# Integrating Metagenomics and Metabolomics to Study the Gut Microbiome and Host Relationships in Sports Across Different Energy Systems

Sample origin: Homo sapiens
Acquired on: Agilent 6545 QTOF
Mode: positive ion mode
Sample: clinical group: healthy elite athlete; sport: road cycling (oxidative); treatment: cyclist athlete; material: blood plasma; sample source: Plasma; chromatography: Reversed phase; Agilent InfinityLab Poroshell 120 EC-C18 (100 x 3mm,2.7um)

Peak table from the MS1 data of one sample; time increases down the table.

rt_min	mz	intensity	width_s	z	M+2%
17.22	403.359	2.8e3	22	-	-
17.22	399.251	2.5e3	28	-	-
17.22	559.517	2.3e3	19	-	-
17.22	901.806	2.2e3	14	-	-
17.22	721.585	2.1e3	39	-	-
17.22	1060.295	2.1e3	23	-	-
17.22	880.661	2.1e3	9	-	-
17.23	563.468	7.0e3	18	1	-
17.23	908.508	6.2e3	63	1	-
17.23	742.645	3.8e3	48	-	-
17.23	910.013	2.4e3	22	-	-
17.23	857.719	2.3e3	19	-	-
17.23	728.164	2.0e3	16	-	-
17.23	563.500	1.9e3	7	-	-
17.23	123.117	1.8e3	8	-	-
17.25	741.196	5.4e3	50	-	-
17.25	537.536	5.1e3	22	-	-
17.25	594.488	4.3e3	13	-	-
17.25	854.701	4.0e3	177	-	-
17.25	723.510	3.5e3	87	-	-
17.25	816.638	2.6e3	50	-	-
17.25	263.237	2.3e3	15	-	-
17.25	627.536	2.1e3	24	-	-
17.25	748.609	2.0e3	9	-	-
17.25	107.049	1.7e3	6	-	-
17.27	357.069	3.9e3	37	-	-
17.27	841.488	3.2e3	89	-	-
17.27	549.453	3.2e3	37	-	-
17.27	429.374	3.1e3	29	-	-
17.27	909.343	2.9e3	48	1	-
17.27	780.153	2.5e3	41	-	-
17.27	675.509	1.8e3	6	-	-
17.27	968.380	1.7e3	17	-	-
17.27	982.274	1.7e3	22	-	-
17.28	906.491	7.8e3	43	-	-
17.28	725.165	6.8e3	42	1	63
17.28	431.088	4.6e3	52	-	-
17.28	848.650	2.6e3	20	-	-
17.28	890.500	2.3e3	18	-	-
17.28	885.512	1.9e3	9	-	-
17.30	595.434	7.9e3	6	-	-
17.30	1054.298	6.1e3	62	-	-
17.30	356.071	5.7e3	47	-	-
17.30	779.152	3.0e3	55	-	-
17.30	590.477	3.0e3	4	-	-
17.30	373.099	2.7e3	25	-	-
17.30	533.454	2.5e3	35	-	-
17.30	283.049	2.2e3	19	-	-
17.30	866.533	1.8e3	6	-	-
17.32	284.332	6.2e3	182	-	-
17.32	883.496	6.2e3	72	-	-
17.32	742.196	4.3e3	43	-	-
17.32	1058.294	2.9e3	60	-	-
17.32	740.557	2.7e3	95	-	-
17.32	854.656	2.5e3	27	-	-
17.32	1080.805	2.4e3	52	-	-
17.32	336.327	1.5e3	6	-	-
17.33	854.574	7.4e3	32	1	-
17.33	591.429	2.7e3	13	-	-
17.33	699.598	2.2e3	25	-	-
17.33	794.719	2.2e3	19	-	-
17.33	569.480	2.1e3	5	-	-
17.33	222.085	1.9e3	12	-	-
17.35	93.034	5.3e3	4	-	-
17.35	279.160	5.1e3	4	-	-
17.35	429.241	3.0e3	4	-	-
17.35	664.625	2.8e3	11	-	-
17.35	786.253	2.8e3	14	-	-
17.35	850.785	2.1e3	34	-	-
17.35	876.801	2.1e3	36	-	-
17.35	767.694	2.0e3	10	-	-
17.37	516.425	4.7e3	14	-	-
17.37	925.271	3.2e3	18	-	-
17.37	610.503	2.9e3	4	-	-
17.37	894.668	2.0e3	20	3	-
17.37	1059.797	1.9e3	23	-	-
17.38	924.272	3.2e3	21	-	-
17.38	71.086	2.4e3	19	-	-
17.40	101.060	5.4e3	5	-	-
17.40	371.315	4.5e3	4	-	-
17.40	225.043	2.1e3	10	-	-
17.40	748.612	2.0e3	8	-	-
17.40	447.119	1.8e3	20	-	-
17.40	531.409	1.7e3	10	-	-
17.40	631.485	1.7e3	11	-	-
17.42	819.610	7.4e3	89	-	-
17.42	111.044	3.6e3	4	-	-
17.42	601.528	3.0e3	14	-	-
17.42	854.620	2.6e3	7	-	-
17.42	866.500	2.5e3	34	-	-
17.42	769.713	2.1e3	12	-	-
17.42	393.321	1.8e3	7	-	-
17.42	840.581	1.5e3	9	-	-
17.43	807.632	7.2e3	20	-	-
17.43	766.655	7.1e3	24	-	-
17.43	312.328	4.6e3	6	-	-
17.43	674.507	3.3e3	31	-	-
17.43	926.270	2.9e3	15	-	-
17.43	691.566	2.7e3	44	-	-
17.43	790.691	2.1e3	14	-	-
